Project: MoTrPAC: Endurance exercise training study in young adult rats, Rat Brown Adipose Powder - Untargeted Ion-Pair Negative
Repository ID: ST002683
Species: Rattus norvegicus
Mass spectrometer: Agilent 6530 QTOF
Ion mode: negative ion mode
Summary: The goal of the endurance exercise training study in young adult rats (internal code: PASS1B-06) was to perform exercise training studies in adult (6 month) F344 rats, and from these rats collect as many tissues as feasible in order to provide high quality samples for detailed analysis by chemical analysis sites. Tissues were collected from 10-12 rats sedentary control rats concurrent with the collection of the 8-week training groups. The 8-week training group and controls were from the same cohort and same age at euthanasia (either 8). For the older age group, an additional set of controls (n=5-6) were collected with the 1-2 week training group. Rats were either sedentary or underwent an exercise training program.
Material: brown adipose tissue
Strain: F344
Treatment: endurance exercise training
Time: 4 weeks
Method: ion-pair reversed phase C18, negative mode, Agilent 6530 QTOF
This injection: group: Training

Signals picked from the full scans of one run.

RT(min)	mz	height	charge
14.17	1181.001	2.9e3	-
14.17	1095.007	2.7e3	1
14.17	1066.998	2.7e3	-
14.17	1140.998	2.6e3	-
14.17	225.918	2.5e3	-
14.17	1101.010	2.5e3	-
14.17	1164.025	2.3e3	-
14.17	974.985	2.2e3	-
14.19	1016.252	4.6e3	1
14.19	1138.994	3.3e3	-
14.19	1163.003	3.2e3	-
14.19	1105.002	3.0e3	-
14.19	1072.992	3.0e3	-
14.19	1106.998	2.8e3	-
14.19	1038.232	2.2e3	-
14.20	1135.008	3.1e3	-
14.20	1149.009	3.0e3	-
14.20	1070.998	2.7e3	-
14.20	1052.999	2.7e3	-
14.20	1157.014	2.7e3	-
14.20	544.261	2.7e3	-
14.20	295.124	2.5e3	-
14.20	1037.007	2.4e3	-
14.20	1146.026	2.4e3	-
14.20	1033.006	2.4e3	-
14.20	1049.005	2.3e3	-
14.20	1040.009	2.3e3	-
14.22	484.256	4.4e3	1
14.22	1076.993	3.2e3	-
14.22	1090.993	3.1e3	-
14.22	472.240	2.6e3	-
14.22	1014.989	2.4e3	-
14.22	984.986	2.4e3	-
14.22	512.281	2.2e3	-
14.24	283.125	5.1e3	-
14.24	1151.013	3.8e3	1
14.24	1187.007	3.4e3	-
14.24	1171.009	3.0e3	-
14.24	1193.016	2.8e3	-
14.24	1143.012	2.8e3	-
14.24	415.335	2.7e3	-
14.24	1026.991	2.6e3	-
14.24	1108.024	2.6e3	-
14.24	1051.005	2.3e3	-
14.24	1058.018	2.2e3	-
14.24	956.995	2.2e3	-
14.25	1166.642	7.5e3	-
14.25	1037.978	4.8e3	1
14.25	1118.994	3.4e3	-
14.25	1167.000	3.4e3	-
14.25	1082.994	3.4e3	-
14.25	1137.003	3.4e3	-
14.25	1156.999	3.2e3	-
14.25	1054.994	3.1e3	1
14.25	1112.993	3.1e3	-
14.25	1034.993	3.0e3	-
14.25	1132.009	3.0e3	1
14.25	1185.002	3.0e3	-
14.25	1182.997	3.0e3	-
14.25	1043.007	2.9e3	-
14.25	1179.011	2.9e3	-
14.25	995.976	2.7e3	-
14.25	1158.997	2.7e3	-
14.25	1050.994	2.6e3	-
14.25	1064.992	2.6e3	-
14.25	1050.015	2.4e3	-
14.25	1024.985	2.3e3	-
14.25	1006.985	2.3e3	-
14.25	964.994	2.2e3	-
14.27	231.934	7.1e3	-
14.27	316.908	6.9e3	-
14.27	771.148	4.7e3	1
14.27	1122.966	4.6e3	-
14.27	1172.999	3.6e3	-
14.27	1164.996	3.4e3	-
14.27	1160.995	3.4e3	1
14.27	1195.004	3.3e3	-
14.27	1124.993	3.3e3	-
14.27	1104.007	3.1e3	-
14.27	1142.997	3.0e3	-
14.27	1129.000	3.0e3	1
14.27	1146.991	2.9e3	-
14.27	1060.007	2.8e3	-
14.27	1150.992	2.8e3	-
14.27	977.993	2.7e3	1
14.27	1040.993	2.7e3	-
14.27	1042.993	2.7e3	-
14.27	1062.990	2.6e3	-
14.27	992.987	2.4e3	-
14.27	1110.022	2.4e3	-
14.29	516.231	7.9e3	-
14.29	434.267	5.8e3	-
14.29	771.156	5.5e3	1
14.29	225.176	5.4e3	-
14.29	1196.015	4.9e3	-
14.29	686.178	4.7e3	1
14.29	856.124	4.3e3	-
14.29	484.260	4.3e3	-
14.29	992.256	3.9e3	1
14.29	295.214	3.7e3	-
14.29	1026.062	3.4e3	-
14.29	1092.995	3.2e3	1
14.29	1068.992	3.2e3	1
14.29	1122.012	3.1e3	-
14.29	1088.989	3.1e3	-
14.29	1036.993	2.7e3	-
14.29	1158.019	2.6e3	-
14.29	994.988	2.3e3	-
14.30	1111.019	4.2e3	1
14.30	941.095	3.5e3	-
14.30	1154.999	3.2e3	-
14.30	1044.008	3.1e3	1
14.30	1164.014	3.1e3	-
14.30	1193.001	3.1e3	-
14.30	1100.995	2.9e3	-
14.30	1052.004	2.9e3	-
14.30	1096.997	2.9e3	-
14.30	1020.994	2.8e3	-
14.30	1074.998	2.8e3	-
14.30	918.985	2.5e3	-
14.30	1000.998	2.4e3	-
14.30	498.279	2.3e3	-
14.32	1037.990	5.2e3	-
14.32	1176.995	3.8e3	-
14.32	1082.007	3.3e3	-
14.32	1054.005	3.1e3	-
14.32	1080.987	2.9e3	-
14.32	1126.018	2.9e3	-
14.32	1176.010	2.7e3	-
14.32	959.998	2.6e3	-
14.32	456.289	2.4e3	-
14.32	972.001	2.4e3	-
14.32	996.981	2.2e3	-
14.32	913.984	2.2e3	-
14.34	266.201	8.2e3	-
14.34	572.284	6.1e3	1
14.34	1138.009	3.8e3	-
14.34	1106.009	3.4e3	-
14.34	1134.999	3.4e3	1
14.34	329.193	3.4e3	-
14.34	1197.000	3.3e3	-
14.34	527.292	3.3e3	1
14.34	1172.013	3.3e3	-
14.34	1108.007	3.2e3	-
14.34	1078.990	2.9e3	-
14.34	1182.010	2.8e3	-
14.34	468.264	2.7e3	-
14.34	1046.991	2.6e3	-
14.34	998.007	2.6e3	-
14.34	1030.992	2.3e3	-
14.34	943.996	2.2e3	1
14.34	970.988	2.2e3	-
14.35	972.233	6.5e3	1
14.35	1169.001	3.6e3	-
14.35	1117.003	3.4e3	-
14.35	1144.009	3.3e3	-
14.35	1130.997	3.2e3	-
14.35	1152.009	3.2e3	-
14.35	997.997	3.1e3	-
14.35	991.999	3.0e3	-
14.35	1146.007	3.0e3	-
14.35	1084.998	3.0e3	1
14.35	1184.023	2.9e3	-
14.35	1058.992	2.9e3	-
14.35	1030.001	2.9e3	-
14.35	1179.001	2.9e3	1
14.35	1060.995	2.8e3	-
14.35	1025.003	2.7e3	-
14.35	1065.006	2.6e3	-
14.35	954.004	2.6e3	-
14.35	1022.007	2.6e3	-
14.35	952.000	2.3e3	-
14.35	937.996	2.3e3	-
14.35	938.989	2.2e3	-
14.35	994.215	2.2e3	-
14.35	1012.985	2.2e3	-
14.37	744.922	4.3e3	-
14.37	1122.977	3.6e3	-
14.37	1034.001	3.3e3	-
14.37	1098.005	3.3e3	-
14.37	1108.993	3.3e3	1
14.37	1080.007	3.2e3	-
14.37	1090.000	3.0e3	-
14.37	1154.011	3.0e3	-
14.37	1070.011	2.9e3	-
14.37	1132.017	2.8e3	-
14.37	1192.012	2.8e3	-
14.37	1012.007	2.8e3	-
14.37	1032.001	2.8e3	-
14.37	1018.004	2.8e3	-
14.37	990.988	2.6e3	-
14.37	1020.004	2.6e3	-
14.37	1050.003	2.6e3	-
14.37	1043.996	2.5e3	-
14.37	1022.992	2.3e3	-
14.37	915.994	2.2e3	-
14.39	538.277	4.4e3	-
14.39	1134.011	3.3e3	-
14.39	1194.010	3.2e3	-
14.39	989.999	3.2e3	-
